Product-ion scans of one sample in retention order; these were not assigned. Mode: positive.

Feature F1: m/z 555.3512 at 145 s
59.0774 -> 3, 104.1085 -> 11, 147.0225 -> 6, 184.0726 -> 27, 267.9992 -> 3, 299.1061 -> 6, 312.1225 -> 5, 321.0191 -> 7, 322.0309 -> 5, 377.0942 -> 12, 377.1141 -> 3, 378.0881 -> 5, 378.1079 -> 7, 434.1732 -> 6, 438.2588 -> 4, 494.3204 -> 5, 522.3508 -> 7, 523.3607 -> 8, 538.1884 -> 18, 538.2070 -> 9, 538.3486 -> 100, 555.3494 -> 75

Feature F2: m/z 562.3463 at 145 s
86.0979 -> 4, 104.1081 -> 26, 503.2544 -> 100, 506.2950 -> 7, 560.5187 -> 4, 560.6565 -> 4

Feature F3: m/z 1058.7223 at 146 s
506.3556 -> 1, 524.3702 -> 9, 525.3712 -> 1, 538.3823 -> 1, 546.3536 -> 3, 797.0370 -> 1, 1047.7313 -> 30, 1048.7405 -> 2, 1058.7181 -> 100

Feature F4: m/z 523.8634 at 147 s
86.0976 -> 4, 104.1082 -> 23, 125.0000 -> 6, 166.0630 -> 2, 184.0737 -> 100, 258.1107 -> 4, 341.3050 -> 8, 447.2871 -> 3, 506.3607 -> 51

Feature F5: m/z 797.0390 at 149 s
104.1077 -> 5, 184.0737 -> 6, 487.2775 -> 16, 506.3543 -> 7, 524.3713 -> 74, 535.3524 -> 2, 546.3519 -> 87, 547.3517 -> 2, 550.3881 -> 3, 797.0383 -> 100

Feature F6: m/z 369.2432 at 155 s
135.1170 -> 5, 201.0540 -> 6, 203.1703 -> 4, 207.0339 -> 6, 257.1148 -> 3, 309.2087 -> 100, 310.2838 -> 4, 313.1808 -> 43, 327.2234 -> 49, 334.2155 -> 5, 334.3135 -> 5, 345.2291 -> 5, 352.3244 -> 10, 352.3405 -> 5

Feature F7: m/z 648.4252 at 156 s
86.0957 -> 1, 104.1051 -> 1, 184.0733 -> 17, 337.0274 -> 1, 349.2509 -> 1, 393.0902 -> 1, 469.1079 -> 1, 473.2243 -> 1, 485.2225 -> 1, 525.1743 -> 2, 529.2580 -> 1, 532.3087 -> 1, 581.2485 -> 5, 588.3248 -> 2, 637.2899 -> 1, 637.3118 -> 2, 643.3203 -> 1, 648.4207 -> 100

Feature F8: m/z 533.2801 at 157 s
91.0592 -> 2, 119.0867 -> 30, 120.0894 -> 11, 121.0928 -> 3, 133.0663 -> 3, 134.0685 -> 2, 135.0788 -> 2, 209.1147 -> 1, 244.1093 -> 4, 263.1185 -> 1, 265.1370 -> 3, 277.1078 -> 2, 307.1208 -> 2, 308.1167 -> 2, 309.2173 -> 3, 383.3380 -> 4, 384.3331 -> 4, 398.2073 -> 2, 412.1910 -> 2, 413.1778 -> 6, 516.3627 -> 2, 533.2772 -> 100

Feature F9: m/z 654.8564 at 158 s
337.0250 -> 11, 393.0875 -> 11, 469.1194 -> 7, 525.1810 -> 30, 526.1849 -> 6, 581.2423 -> 88, 582.2480 -> 25, 635.2617 -> 2, 637.3040 -> 100, 638.3099 -> 63

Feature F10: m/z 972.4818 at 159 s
525.1802 -> 3, 581.2423 -> 20, 637.3040 -> 100, 638.3122 -> 8, 654.3317 -> 37, 972.4819 -> 18

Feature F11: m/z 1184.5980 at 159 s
119.0857 -> 3, 397.2002 -> 6, 411.1800 -> 3, 531.2745 -> 100, 548.2999 -> 12, 637.3022 -> 5, 1184.5975 -> 41

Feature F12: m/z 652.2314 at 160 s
184.0719 -> 20, 579.2255 -> 9, 581.2464 -> 5, 635.2855 -> 100, 635.4430 -> 2, 644.3076 -> 2

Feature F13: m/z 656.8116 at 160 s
338.0279 -> 2, 394.0893 -> 2, 526.1824 -> 5, 527.1844 -> 11, 581.2415 -> 3, 582.2457 -> 12, 583.2493 -> 46, 584.2543 -> 2, 637.3015 -> 6, 638.3114 -> 3, 639.3107 -> 100, 640.3130 -> 9

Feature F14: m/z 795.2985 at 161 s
581.2428 -> 10, 582.2462 -> 3, 637.3055 -> 57, 638.3058 -> 17, 654.3312 -> 22, 655.3317 -> 6, 735.2736 -> 100, 753.2836 -> 26, 795.2953 -> 7

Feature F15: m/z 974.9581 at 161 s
525.1846 -> 2, 581.2405 -> 15, 582.2451 -> 9, 583.2478 -> 6, 584.2521 -> 2, 637.3049 -> 100, 638.3074 -> 51, 639.3109 -> 39, 640.3128 -> 18, 641.3187 -> 5, 654.3317 -> 19, 655.3343 -> 10, 656.3347 -> 11, 657.3405 -> 5, 659.2861 -> 53, 660.2887 -> 3, 966.4493 -> 3, 974.9621 -> 67

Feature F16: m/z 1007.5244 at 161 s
88.1135 -> 3, 336.3258 -> 2, 354.3394 -> 7, 369.2954 -> 2, 370.2925 -> 2, 581.2448 -> 10, 637.3037 -> 100, 638.3132 -> 8, 654.3309 -> 20, 655.3368 -> 3, 659.2766 -> 2, 724.4094 -> 64, 725.4044 -> 4, 947.5124 -> 12, 990.6255 -> 5, 1007.5259 -> 15

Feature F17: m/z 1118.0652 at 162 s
637.3035 -> 8, 638.3032 -> 3, 659.2900 -> 13, 945.5045 -> 3, 974.4279 -> 100, 974.9315 -> 34, 975.9792 -> 4, 977.4357 -> 15, 977.9353 -> 5, 1109.5360 -> 3, 1109.5662 -> 8, 1110.0509 -> 4, 1110.0771 -> 5, 1118.0745 -> 34

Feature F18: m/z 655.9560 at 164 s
337.0240 -> 4, 338.0281 -> 2, 393.0872 -> 3, 394.0899 -> 4, 470.1212 -> 2, 525.1804 -> 5, 526.1835 -> 14, 527.1873 -> 6, 581.2413 -> 10, 582.2466 -> 54, 583.2490 -> 30, 637.3024 -> 6, 638.3087 -> 100, 639.3121 -> 80, 640.3145 -> 3

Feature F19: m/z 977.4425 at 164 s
526.1890 -> 3, 582.2441 -> 5, 583.2453 -> 5, 637.3073 -> 5, 638.3049 -> 6, 639.3065 -> 6, 659.2862 -> 100, 660.2870 -> 10, 661.2963 -> 5, 662.2883 -> 5, 663.2963 -> 3, 695.3583 -> 8, 696.3649 -> 15, 933.2711 -> 3, 977.4393 -> 82

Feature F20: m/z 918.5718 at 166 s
282.2798 -> 3, 525.1801 -> 4, 581.2429 -> 24, 637.3065 -> 100, 918.5782 -> 73

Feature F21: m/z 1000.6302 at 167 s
151.0961 -> 35, 347.3172 -> 41, 364.3429 -> 100, 581.2451 -> 2, 637.3078 -> 6, 654.3388 -> 3, 659.2858 -> 2, 1000.6443 -> 43

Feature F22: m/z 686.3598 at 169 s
369.1808 -> 5, 557.1993 -> 2, 613.2690 -> 12, 669.3286 -> 100, 686.3571 -> 18

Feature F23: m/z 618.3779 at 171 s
88.0764 -> 2, 88.1131 -> 39, 119.0863 -> 2, 263.1232 -> 1, 337.2564 -> 2, 337.2935 -> 3, 397.1965 -> 1, 411.1820 -> 1, 501.3026 -> 1, 531.2756 -> 8, 559.1799 -> 1, 618.3762 -> 100

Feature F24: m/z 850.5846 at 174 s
107.0713 -> 2, 119.0887 -> 4, 184.0698 -> 4, 184.0814 -> 5, 288.2857 -> 34, 303.2905 -> 6, 307.1172 -> 2, 320.3129 -> 4, 397.1944 -> 10, 411.1751 -> 3, 505.3538 -> 3, 531.2737 -> 100, 548.2974 -> 12, 569.2278 -> 35, 569.5593 -> 30, 791.4280 -> 7, 814.5373 -> 7, 815.5618 -> 5, 832.5658 -> 12, 850.5750 -> 90

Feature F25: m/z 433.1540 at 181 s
119.0859 -> 2, 120.0890 -> 3, 135.0785 -> 2, 136.0832 -> 1, 147.1149 -> 4, 184.0755 -> 2, 215.1445 -> 1, 223.0506 -> 4, 244.9982 -> 3, 271.2046 -> 8, 279.1125 -> 12, 297.1224 -> 1, 321.0291 -> 6, 335.1764 -> 6, 346.8598 -> 1, 347.0491 -> 1, 373.2393 -> 5, 377.0906 -> 23, 416.2122 -> 15, 416.2631 -> 3, 416.3142 -> 3, 433.1518 -> 100

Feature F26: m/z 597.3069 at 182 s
59.0626 -> 7, 184.0727 -> 10, 219.1696 -> 2, 269.1333 -> 7, 372.9415 -> 3, 403.2079 -> 22, 455.1333 -> 15, 473.1426 -> 6, 507.3693 -> 3, 507.3885 -> 3, 524.3565 -> 8, 525.3727 -> 35, 537.2817 -> 94, 555.2845 -> 11, 555.3204 -> 2, 565.4117 -> 12, 595.4161 -> 2, 597.3057 -> 100

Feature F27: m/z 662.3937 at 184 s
88.1120 -> 100, 184.0700 -> 71, 249.0647 -> 6, 444.2167 -> 32, 627.3918 -> 29

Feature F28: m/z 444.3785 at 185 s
59.0633 -> 37, 149.0284 -> 1, 310.2176 -> 11, 315.1785 -> 4, 323.2379 -> 14, 324.2282 -> 32, 328.2323 -> 2, 342.2429 -> 11, 384.2486 -> 7, 409.3689 -> 2, 444.3809 -> 100

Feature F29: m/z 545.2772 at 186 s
98.9847 -> 3, 131.0306 -> 3, 165.0290 -> 4, 183.0391 -> 14, 184.0758 -> 2, 229.0033 -> 27, 365.2351 -> 3, 379.1114 -> 13, 397.1905 -> 3, 425.2506 -> 14, 435.1694 -> 100, 439.2312 -> 4, 457.2045 -> 5, 485.2710 -> 3, 485.2903 -> 3, 545.2775 -> 52

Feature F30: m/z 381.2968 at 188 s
55.0636 -> 1, 57.0749 -> 1, 59.0604 -> 1, 59.0713 -> 1, 83.0837 -> 1, 133.0822 -> 1, 133.0887 -> 1, 149.0248 -> 1, 172.9402 -> 1, 251.0432 -> 1, 260.9536 -> 3, 323.2232 -> 18, 341.2341 -> 11, 345.3146 -> 1, 363.2863 -> 2, 364.2067 -> 3, 364.2444 -> 1, 364.3077 -> 1, 364.3320 -> 3, 381.2957 -> 100

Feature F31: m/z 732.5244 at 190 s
177.0916 -> 11, 184.0740 -> 7, 314.2142 -> 5, 327.2209 -> 3, 328.2167 -> 6, 328.2359 -> 3, 331.2115 -> 3, 345.2333 -> 3, 387.2034 -> 10, 388.2134 -> 3, 447.2535 -> 7, 448.2704 -> 6, 549.4040 -> 3, 612.5012 -> 12, 661.4880 -> 3, 671.5208 -> 10, 672.5146 -> 70, 673.3345 -> 3, 679.4680 -> 6, 690.5107 -> 3, 715.4314 -> 3, 732.5222 -> 100

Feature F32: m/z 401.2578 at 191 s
149.0274 -> 5, 281.2673 -> 8, 289.0688 -> 74, 289.0905 -> 6, 298.3056 -> 6, 301.1406 -> 6, 323.2213 -> 100, 341.0916 -> 17, 341.2376 -> 13, 343.2023 -> 7, 365.3236 -> 12, 366.3463 -> 19, 383.2464 -> 22, 383.2975 -> 5, 383.3274 -> 21, 384.2071 -> 10, 401.2612 -> 17

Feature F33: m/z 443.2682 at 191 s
309.2089 -> 38, 323.2259 -> 100, 327.2214 -> 13, 341.2365 -> 44, 359.2525 -> 3, 383.2467 -> 30, 401.2545 -> 10, 443.2649 -> 51

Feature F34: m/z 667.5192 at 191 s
309.2092 -> 13, 323.2253 -> 18, 327.2196 -> 6, 341.2360 -> 8, 359.2454 -> 1, 383.2437 -> 5, 401.2533 -> 1, 607.4943 -> 17, 625.5087 -> 1, 650.3886 -> 1, 665.3660 -> 1, 667.5160 -> 100

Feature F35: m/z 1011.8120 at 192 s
309.2093 -> 4, 383.2440 -> 2, 635.4865 -> 3, 653.5021 -> 3, 667.5170 -> 100, 685.5267 -> 5, 727.5364 -> 14, 951.7812 -> 4, 1011.8079 -> 96

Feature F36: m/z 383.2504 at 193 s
323.2259 -> 100, 341.2354 -> 42, 359.2420 -> 4, 383.2527 -> 37

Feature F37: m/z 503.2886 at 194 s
309.2088 -> 42, 323.2247 -> 100, 327.2196 -> 15, 341.2349 -> 45, 359.2474 -> 5, 383.2450 -> 53, 401.2595 -> 12, 443.2666 -> 86, 461.2732 -> 5, 503.2954 -> 2

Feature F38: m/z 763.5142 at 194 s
309.2109 -> 11, 327.2205 -> 6, 345.2413 -> 1, 365.2284 -> 1, 383.2470 -> 6, 401.2562 -> 10, 419.2209 -> 7, 419.3319 -> 1, 437.2407 -> 1, 475.2998 -> 2, 634.3220 -> 1, 635.4927 -> 12, 653.5035 -> 19, 667.5251 -> 2, 671.5203 -> 1, 727.5412 -> 27, 761.0576 -> 1, 763.5092 -> 100

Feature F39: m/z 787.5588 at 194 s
309.2101 -> 19, 327.2206 -> 7, 383.2477 -> 7, 401.2537 -> 5, 443.2676 -> 72, 461.2804 -> 4, 607.4913 -> 2, 635.4941 -> 5, 653.5044 -> 8, 667.5165 -> 22, 727.5384 -> 32, 787.5578 -> 100

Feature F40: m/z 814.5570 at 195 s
184.0728 -> 21, 646.4065 -> 4, 778.5291 -> 42, 796.5421 -> 80, 811.9027 -> 2, 814.5541 -> 100

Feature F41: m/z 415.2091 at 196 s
119.0859 -> 6, 149.0372 -> 2, 155.0689 -> 1, 303.0832 -> 10, 397.3047 -> 3, 398.1900 -> 4, 398.3350 -> 3, 415.2059 -> 100

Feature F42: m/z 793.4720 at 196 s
149.0968 -> 22, 163.1119 -> 7, 219.1748 -> 45, 221.1752 -> 14, 250.1742 -> 6, 264.0607 -> 12, 304.1053 -> 7, 340.1165 -> 30, 367.2815 -> 8, 391.2832 -> 6, 408.3080 -> 26, 449.2714 -> 7, 558.2838 -> 51, 673.5050 -> 13, 673.5325 -> 15, 689.4911 -> 15, 709.5420 -> 6, 733.4777 -> 10, 751.5513 -> 6, 776.4327 -> 30, 776.4583 -> 20, 793.4749 -> 100

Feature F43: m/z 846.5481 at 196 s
119.0855 -> 1, 184.0727 -> 11, 263.1308 -> 1, 279.1240 -> 2, 397.1979 -> 1, 495.1620 -> 1, 551.2308 -> 6, 561.1957 -> 1, 620.3831 -> 1, 634.3909 -> 1, 646.4133 -> 2, 663.5115 -> 1, 690.4194 -> 1, 695.2816 -> 1, 719.4405 -> 1, 784.5588 -> 2, 786.4813 -> 1, 787.4706 -> 1, 810.5349 -> 2, 828.5375 -> 15, 829.3467 -> 27, 846.5479 -> 100

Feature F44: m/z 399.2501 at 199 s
101.0939 -> 6, 131.0895 -> 2, 139.0920 -> 1, 143.0143 -> 2, 157.1025 -> 1, 158.9965 -> 1, 173.0970 -> 5, 199.0716 -> 15, 199.1429 -> 2, 225.0750 -> 3, 232.1628 -> 2, 252.0760 -> 1, 264.1735 -> 2, 269.1933 -> 4, 296.2980 -> 1, 299.1599 -> 24, 338.9693 -> 19, 364.3451 -> 2, 381.1784 -> 2, 381.3024 -> 2, 381.3159 -> 8, 399.2480 -> 100

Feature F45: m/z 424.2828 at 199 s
89.0594 -> 11, 96.9881 -> 6, 133.0849 -> 7, 149.0225 -> 29, 184.0803 -> 6, 236.1496 -> 7, 237.1494 -> 41, 239.1457 -> 38, 241.1357 -> 6, 252.1432 -> 5, 266.1466 -> 16, 323.2241 -> 100, 323.2456 -> 21, 341.2295 -> 26, 342.2069 -> 5, 383.2447 -> 12, 383.2715 -> 6, 383.2930 -> 8, 389.2697 -> 8, 406.7711 -> 8, 407.3331 -> 33, 424.2838 -> 68

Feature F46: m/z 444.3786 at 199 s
59.0627 -> 61, 257.2498 -> 1, 309.2064 -> 2, 310.2116 -> 10, 323.2250 -> 5, 324.2277 -> 19, 327.2212 -> 1, 328.2234 -> 4, 342.2387 -> 8, 384.2503 -> 8, 402.2607 -> 2, 427.2920 -> 2, 427.3115 -> 2, 444.3783 -> 100

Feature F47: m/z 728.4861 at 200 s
125.0003 -> 1, 184.0720 -> 20, 309.2132 -> 3, 310.2098 -> 2, 323.2231 -> 3, 324.2282 -> 2, 327.2172 -> 1, 341.2399 -> 2, 383.2415 -> 2, 384.2498 -> 2, 401.1985 -> 1, 401.2591 -> 1, 443.2571 -> 2, 443.2774 -> 2, 444.2656 -> 6, 608.4979 -> 8, 667.5133 -> 2, 667.5310 -> 1, 668.5194 -> 30, 686.5209 -> 1, 711.5080 -> 1, 728.4820 -> 100

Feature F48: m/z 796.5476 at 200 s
184.0722 -> 20, 646.4050 -> 4, 736.2957 -> 3, 736.4777 -> 1, 737.4164 -> 1, 778.5325 -> 44, 779.4366 -> 2, 796.5432 -> 100

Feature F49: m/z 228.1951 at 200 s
55.0571 -> 13, 67.0559 -> 15, 69.0713 -> 4, 79.0546 -> 6, 81.0706 -> 15, 85.0727 -> 5, 91.0566 -> 4, 95.0861 -> 42, 97.1018 -> 12, 107.0886 -> 4, 109.1023 -> 18, 119.0881 -> 5, 121.0984 -> 4, 133.1008 -> 13, 147.1207 -> 7, 149.1318 -> 6, 151.1489 -> 12, 155.1142 -> 6, 175.1492 -> 46, 193.1595 -> 33, 211.1682 -> 28, 228.1982 -> 100

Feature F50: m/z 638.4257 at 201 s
59.0628 -> 19, 165.0291 -> 7, 184.0768 -> 10, 241.0692 -> 3, 297.1321 -> 8, 338.0265 -> 4, 353.1859 -> 22, 354.1789 -> 3, 354.1905 -> 13, 354.2124 -> 3, 393.0865 -> 7, 393.1016 -> 4, 394.0753 -> 6, 526.1788 -> 5, 526.2266 -> 15, 581.2730 -> 3, 581.2974 -> 10, 582.2411 -> 25, 582.2736 -> 22, 582.3010 -> 24, 621.3107 -> 15, 638.4240 -> 100

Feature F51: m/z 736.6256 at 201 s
100.1089 -> 3, 100.1188 -> 7, 204.1956 -> 35, 205.2014 -> 17, 206.2074 -> 7, 233.1892 -> 14, 234.2006 -> 75, 250.1979 -> 12, 250.2166 -> 5, 392.3156 -> 3, 392.3393 -> 40, 408.3103 -> 7, 524.3715 -> 4, 553.3802 -> 39, 581.2609 -> 41, 618.1738 -> 30, 637.3452 -> 100, 676.3680 -> 31, 676.3901 -> 22, 677.3916 -> 47, 701.4765 -> 27, 718.4741 -> 5

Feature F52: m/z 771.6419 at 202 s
107.0830 -> 12, 109.1012 -> 8, 133.1001 -> 9, 147.1126 -> 5, 149.1300 -> 9, 163.1461 -> 45, 173.1374 -> 27, 184.0773 -> 43, 198.1832 -> 11, 209.1546 -> 16, 211.1706 -> 43, 219.1784 -> 11, 227.1636 -> 56, 228.1994 -> 51, 244.1887 -> 100, 244.1973 -> 15, 385.2113 -> 7, 386.3196 -> 11, 667.5173 -> 19, 753.5226 -> 61, 754.3951 -> 92, 754.4863 -> 31

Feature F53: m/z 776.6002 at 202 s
113.1302 -> 4, 149.0218 -> 19, 167.0337 -> 15, 184.0738 -> 5, 210.1433 -> 5, 219.1746 -> 3, 244.1918 -> 7, 261.1427 -> 4, 279.1591 -> 7, 391.2836 -> 100, 391.3392 -> 3, 408.3103 -> 3, 741.1959 -> 4, 759.4624 -> 4, 776.6055 -> 8

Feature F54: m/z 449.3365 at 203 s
59.0624 -> 79, 211.1298 -> 5, 389.2633 -> 2, 449.3375 -> 100

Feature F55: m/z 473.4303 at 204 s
59.0611 -> 13, 59.0669 -> 5, 88.1116 -> 100, 413.2573 -> 59

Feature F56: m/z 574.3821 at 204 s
290.3069 -> 3, 291.3173 -> 4, 515.3125 -> 44, 539.3860 -> 1, 574.3800 -> 100

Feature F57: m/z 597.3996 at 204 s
219.1746 -> 100, 597.4035 -> 61

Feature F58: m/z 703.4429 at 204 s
219.1734 -> 1, 338.2558 -> 1, 372.1115 -> 1, 467.2632 -> 5, 485.2719 -> 6, 643.3118 -> 11, 643.3558 -> 2, 661.3253 -> 23, 662.2817 -> 1, 662.3090 -> 2, 679.3425 -> 2, 701.1866 -> 1, 703.4413 -> 100

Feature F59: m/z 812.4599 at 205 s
184.0726 -> 29, 369.1790 -> 5, 433.1459 -> 2, 629.4849 -> 4, 639.3174 -> 4, 684.4630 -> 3, 686.4125 -> 3, 721.3561 -> 6, 753.4750 -> 8, 759.4200 -> 2, 776.5139 -> 4, 776.5447 -> 3, 777.4244 -> 100, 794.5318 -> 73, 809.9655 -> 4

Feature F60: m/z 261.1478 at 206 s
54.9898 -> 5, 56.9659 -> 9, 98.9759 -> 100, 99.9801 -> 22, 139.9987 -> 30, 141.0071 -> 19, 141.0386 -> 21, 143.0227 -> 3, 158.9954 -> 26, 159.0458 -> 13, 159.9953 -> 4, 160.0337 -> 37, 177.0100 -> 9, 177.0447 -> 6, 178.0113 -> 6, 201.0386 -> 6, 226.1786 -> 14, 243.2346 -> 4, 244.1886 -> 11

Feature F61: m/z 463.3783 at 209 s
139.0772 -> 4, 151.0750 -> 3, 163.1489 -> 2, 165.0847 -> 3, 177.0884 -> 16, 179.0735 -> 7, 277.2896 -> 2, 307.2977 -> 8, 333.2395 -> 5, 375.3018 -> 4, 375.3114 -> 2, 385.3327 -> 2, 385.3521 -> 2, 399.3472 -> 5, 399.3673 -> 4, 403.3556 -> 15, 417.3718 -> 9, 427.3503 -> 14, 445.3638 -> 72, 446.1124 -> 4, 446.2763 -> 3, 463.3752 -> 100

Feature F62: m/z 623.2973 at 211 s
59.0638 -> 60, 340.3253 -> 100, 519.1483 -> 36, 578.7994 -> 25, 606.5390 -> 26

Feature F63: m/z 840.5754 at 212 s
184.0726 -> 21, 672.4248 -> 11, 804.5500 -> 62, 822.5598 -> 100, 840.5684 -> 94

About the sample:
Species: Rattus norvegicus
Run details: time: 52 weeks of diet; treatment: caloric restriction 40%; genotype: low capacity runner; material: plasma; method: reversed phase LC-QTOF; feeding state: Fed
Study: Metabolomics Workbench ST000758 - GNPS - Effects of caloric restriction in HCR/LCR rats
